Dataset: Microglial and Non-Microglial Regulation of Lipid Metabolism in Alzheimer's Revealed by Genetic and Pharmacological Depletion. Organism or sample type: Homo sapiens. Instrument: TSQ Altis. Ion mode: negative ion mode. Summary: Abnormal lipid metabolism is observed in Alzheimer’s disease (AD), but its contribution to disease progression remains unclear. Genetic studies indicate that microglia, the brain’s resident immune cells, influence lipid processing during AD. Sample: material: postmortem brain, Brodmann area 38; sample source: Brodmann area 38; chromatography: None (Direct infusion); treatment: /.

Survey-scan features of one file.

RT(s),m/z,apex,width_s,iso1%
22,613.5,7.3e4,15,-
22,929.0,6.5e4,8,92
22,931.1,6.2e4,18,89
22,624.4,5.7e4,3,-
22,983.5,4.2e4,15,-
23,958.1,5.6e4,10,85
23,972.2,5.1e4,5,47
23,692.1,4.2e4,14,-
24,674.3,8.6e4,26,-
24,634.3,7.2e4,6,-
24,976.7,6.6e4,5,81
24,960.8,5.5e4,6,-
24,987.3,4.5e4,26,-
24,953.3,2.3e4,6,-
25,663.7,6.1e4,10,-
25,653.2,5.4e4,9,-
25,627.6,5.4e4,5,-
26,732.4,7.7e4,13,-
26,734.0,7.2e4,26,-
26,640.4,5.3e4,6,-
26,642.4,5.1e4,10,-
26,945.2,4.9e4,8,-
26,965.5,4.9e4,7,-
26,999.1,4.8e4,8,-
26,715.5,9.5e4,6,-
26,720.8,9.3e4,14,-
26,646.7,8.6e4,16,-
26,757.2,8.1e4,6,-
26,654.1,7.3e4,8,-
26,648.5,6.4e4,10,-
26,638.7,6.2e4,4,-
26,623.3,6.1e4,10,-
26,923.0,4.6e4,6,-
26,970.3,3.8e4,6,-
26,971.8,3.6e4,6,-
27,799.0,1.5e5,6,-
27,712.9,1.2e5,2,-
27,706.0,7.9e4,10,-
27,703.9,7.8e4,6,-
27,617.3,7.1e4,22,-
27,972.5,5.7e4,13,-
27,940.1,5.6e4,6,66
27,966.4,5.6e4,12,-
27,954.5,5.4e4,7,-
27,951.6,5.0e4,6,-
27,982.6,4.8e4,14,-
27,962.6,4.6e4,10,-
27,988.7,4.5e4,14,-
27,949.5,4.4e4,15,-
27,925.0,3.9e4,18,-
28,878.3,7.6e4,12,-
28,660.4,7.0e4,20,-
28,734.8,6.2e4,6,-
28,631.6,4.9e4,18,-
28,980.9,4.8e4,12,-
29,617.8,6.9e4,12,-
29,704.8,6.4e4,8,-
29,947.8,5.5e4,14,-
29,894.7,5.4e4,13,-
29,968.6,4.9e4,10,-
30,736.5,1.0e5,18,-
30,761.1,9.2e4,5,-
30,631.2,7.9e4,15,-
30,642.9,6.7e4,8,-
30,662.6,6.5e4,7,-
30,607.4,5.8e4,8,-
30,898.3,5.1e4,6,-
30,944.6,4.9e4,17,92
30,974.2,4.7e4,6,-
30,627.3,4.6e4,8,-
30,984.8,3.9e4,5,94
30,964.7,3.2e4,6,-
30,782.6,1.7e5,26,-
30,640.9,7.0e4,4,-
30,912.7,6.4e4,26,-
30,931.6,5.9e4,12,-
30,643.8,5.8e4,3,-
30,735.9,5.6e4,6,-
30,938.6,4.2e4,8,-
30,979.8,3.1e4,6,-
31,639.5,6.6e4,8,-
31,617.0,6.5e4,12,-
32,605.2,8.8e4,27,-
32,705.2,7.3e4,9,-
32,704.2,7.0e4,15,-
32,908.6,5.8e4,16,-
32,921.5,5.2e4,8,-
32,976.8,4.0e4,6,-
32,998.1,3.7e4,10,-
32,989.7,3.6e4,16,-
33,664.2,6.4e4,10,-
33,653.7,5.8e4,14,-
33,879.2,5.6e4,6,-
34,783.6,1.3e5,35,-
34,737.2,1.0e5,7,-
34,659.9,6.1e4,22,-
34,894.3,5.5e4,5,-
34,958.4,4.3e4,15,-
34,986.1,3.7e4,15,-
34,646.0,7.7e4,10,-
